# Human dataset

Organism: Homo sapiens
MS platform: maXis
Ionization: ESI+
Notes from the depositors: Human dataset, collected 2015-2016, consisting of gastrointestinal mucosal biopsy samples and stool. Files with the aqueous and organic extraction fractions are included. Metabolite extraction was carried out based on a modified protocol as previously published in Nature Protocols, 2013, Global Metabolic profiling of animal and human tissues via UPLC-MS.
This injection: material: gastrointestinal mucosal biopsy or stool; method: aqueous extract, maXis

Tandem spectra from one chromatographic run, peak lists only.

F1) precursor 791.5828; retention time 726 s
strong (>30%): 791.5825 184.0725
medium (5-30%): 729.9499 551.5087 543.0546 451.7547 423.7437 234.1238 185.0801 168.0696
weak (<5%): 678.3416 644.4510 622.0273 606.3423 589.3029 578.9833 468.2360 331.1275 293.0309 133.1078 117.9827 101.0619

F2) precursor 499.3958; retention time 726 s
strong (>30%): 499.3945
medium (5-30%): 479.3208 476.1101 468.8943 466.1693 458.9954 405.2021 369.7417 362.1448 327.1693 309.7278 303.2793 299.3079 287.9335 279.2091 270.0963 243.8120 235.1774 196.9725 184.0761 174.8944 109.0981

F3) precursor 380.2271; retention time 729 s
strong (>30%): 357.2111 355.1948 353.1834 339.2009 337.1861 335.1692 333.1512 267.1058 187.0084
medium (5-30%): 354.1841 340.2050 336.1710 311.1345 301.1434 293.1233 285.9483 207.0858 207.0503 201.0188 159.9675 159.0065 151.0224

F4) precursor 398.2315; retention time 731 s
strong (>30%): 355.1920 339.1923 337.1842 115.9606
medium (5-30%): 375.2161 357.2028 353.1755 351.9651 335.1689 331.9474 316.9808 316.9406 311.9508 307.9624 295.9782 269.9258 243.9385 229.9196 188.0114 167.0141 133.9684 131.9758

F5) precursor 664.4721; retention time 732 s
strong (>30%): 622.0109 376.2136 375.2055 358.1985 357.1964 355.1830 340.1891 339.1857 338.1794 188.0069 184.0104
medium (5-30%): 341.1959 337.1740 254.0881 240.0705 212.0408 198.0307 169.9969 155.9832 129.9664 127.9889 113.9702

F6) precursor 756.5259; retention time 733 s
strong (>30%): 184.0670 146.9766
medium (5-30%): 756.5255 698.4567 697.4519 574.4741 573.4663 552.4880 551.4818 441.2243
weak (<5%): 553.4941 124.9933

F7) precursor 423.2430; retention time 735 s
strong (>30%): 375.2126 358.2032 357.2010 355.1866 353.1681 339.1901 337.1746 335.1601 173.0072
medium (5-30%): 376.2148 359.2038 356.1899 341.1910 340.1939 338.1790 195.0655 189.0022 185.0073 174.9884 170.9926 165.0336 158.9924

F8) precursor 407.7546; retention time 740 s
strong (>30%): 383.2205 365.2116 364.1946 363.1967
medium (5-30%): 384.2240 366.2182 361.1792 355.1868 337.1832 335.1618 269.0826 265.0847 199.0267 199.0016 193.0287 189.0054 185.0093 174.9878 170.9942 165.0174 156.9937 155.0156

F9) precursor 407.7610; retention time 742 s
strong (>30%): 383.2247 381.2130 365.2188 364.2055 363.2016 355.1996 337.1838 191.0007 189.0074 185.0140 170.9983 127.9916
medium (5-30%): 366.2202 361.1896 356.1999 335.1661 283.1060 199.0279 189.0386 183.0137 163.0156 153.0220

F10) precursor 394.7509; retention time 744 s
strong (>30%): 347.1879 331.1807 329.1786 327.1614 311.1651 309.1478 307.1358 229.1581 184.9850 174.9909 170.9983 167.0126 165.0450
medium (5-30%): 379.2653 355.1992 348.1927 313.1607 312.1687 303.1052 245.0874 199.0264 143.0002

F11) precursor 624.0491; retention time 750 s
strong (>30%): 622.0469
medium (5-30%): 540.0206 478.0029
weak (<5%): 558.0320 476.0058 455.9984 393.9810

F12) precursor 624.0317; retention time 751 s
strong (>30%): 622.0291
medium (5-30%): 540.0046 477.9888
weak (<5%): 558.0156 475.9929 455.9866 413.9764
